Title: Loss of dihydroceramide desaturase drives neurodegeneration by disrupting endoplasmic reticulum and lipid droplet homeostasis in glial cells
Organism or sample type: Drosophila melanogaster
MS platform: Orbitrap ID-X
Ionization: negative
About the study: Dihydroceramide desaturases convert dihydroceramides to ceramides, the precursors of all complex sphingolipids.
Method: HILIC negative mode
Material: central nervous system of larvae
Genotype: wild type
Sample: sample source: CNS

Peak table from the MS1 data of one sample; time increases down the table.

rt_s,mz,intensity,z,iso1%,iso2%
770,115.040,2.5e3,-,-,-
772,91.030,2.1e4,-,-,-
772,133.041,4.3e3,-,-,-
772,124.040,4.2e3,-,-,-
772,94.030,3.4e3,-,-,-
772,123.056,3.0e3,-,-,-
772,118.041,3.0e3,-,-,-
772,170.036,1.9e3,-,-,-
772,108.045,1.9e3,-,-,-
772,144.066,1.8e3,-,-,-
772,135.056,1.8e3,-,-,-
774,103.040,6.0e3,-,-,-
774,138.031,5.0e3,-,-,-
774,164.072,3.9e3,-,-,-
774,110.025,3.0e3,-,-,-
774,86.025,2.9e3,-,-,-
774,122.025,2.4e3,-,-,-
776,255.229,8.2e3,-,-,-
776,114.936,6.0e3,-,-,-
776,94.980,5.8e3,-,-,-
776,75.009,4.6e3,-,-,-
776,68.013,4.0e3,-,-,-
776,76.970,3.6e3,-,-,-
776,127.051,3.3e3,-,-,-
776,171.103,3.3e3,-,-,-
776,144.020,3.2e3,-,-,-
776,142.041,3.2e3,-,-,-
776,105.046,2.8e3,-,-,-
776,129.056,2.8e3,-,-,-
776,144.057,2.7e3,-,-,-
776,127.015,2.4e3,-,-,-
776,160.025,2.2e3,-,-,-
776,215.937,1.9e3,-,-,-
776,169.098,1.8e3,-,-,-
776,158.082,1.8e3,-,-,-
778,74.994,5.1e3,-,-,-
778,129.019,2.9e3,-,-,-
778,154.026,2.8e3,-,-,-
778,136.040,2.7e3,-,-,-
778,117.046,1.9e3,-,-,-
778,143.071,1.9e3,-,-,-
778,101.036,1.9e3,-,-,-
779,134.047,1.1e4,-,-,-
779,94.993,8.5e3,-,-,-
779,159.031,4.7e3,-,-,-
779,157.123,3.9e3,-,-,-
779,86.025,2.6e3,-,-,-
779,94.001,2.1e3,-,-,-
779,122.036,2.0e3,-,-,-
779,73.029,2.0e3,-,-,-
781,166.957,5.7e3,-,-,-
781,111.056,3.6e3,-,-,-
781,188.939,2.1e3,-,-,-
781,155.046,2.1e3,-,-,-
783,113.036,1.8e4,-,-,-
783,111.020,5.8e3,-,-,-
783,96.960,4.2e3,-,-,-
783,141.030,3.4e3,-,-,-
783,112.040,3.0e3,-,-,-
783,175.960,2.9e3,-,-,-
783,93.035,2.8e3,-,-,-
783,81.046,2.7e3,-,-,-
783,160.015,2.2e3,-,-,-
783,151.051,2.0e3,-,-,-
785,97.040,5.1e3,-,-,-
785,98.967,3.2e3,-,-,-
785,105.046,2.4e3,-,-,-
787,173.493,4.3e3,-,-,-
787,116.934,3.2e3,-,-,-
787,115.051,2.4e3,-,-,-
789,98.025,2.2e4,-,-,-
789,194.906,5.1e3,-,-,-
789,106.041,4.6e3,-,-,-
789,116.959,2.9e3,-,-,-
789,129.056,2.9e3,-,-,-
789,144.057,2.9e3,-,-,-
789,85.029,2.9e3,-,-,-
789,99.926,2.7e3,-,-,-
789,138.935,2.4e3,-,-,-
789,122.036,2.2e3,-,-,-
789,122.967,1.9e3,-,-,-
791,116.025,4.3e3,-,-,-
791,96.009,4.0e3,-,-,-
791,155.046,2.9e3,-,-,-
791,122.025,2.8e3,-,-,-
791,112.040,2.7e3,-,-,-
793,214.833,2.6e3,-,-,-
793,132.057,2.6e3,-,-,-
795,158.036,3.0e3,-,-,-
795,105.046,2.5e3,-,-,-
795,162.031,2.1e3,-,-,-
795,94.001,2.0e3,-,-,-
797,176.961,3.7e3,-,-,-
797,86.025,3.2e3,-,-,-
797,115.040,3.1e3,-,-,-
797,154.026,2.8e3,-,-,-
797,139.051,2.7e3,-,-,-
797,212.835,2.6e3,-,-,-
797,196.867,2.5e3,-,-,-
797,147.030,2.2e3,-,-,-
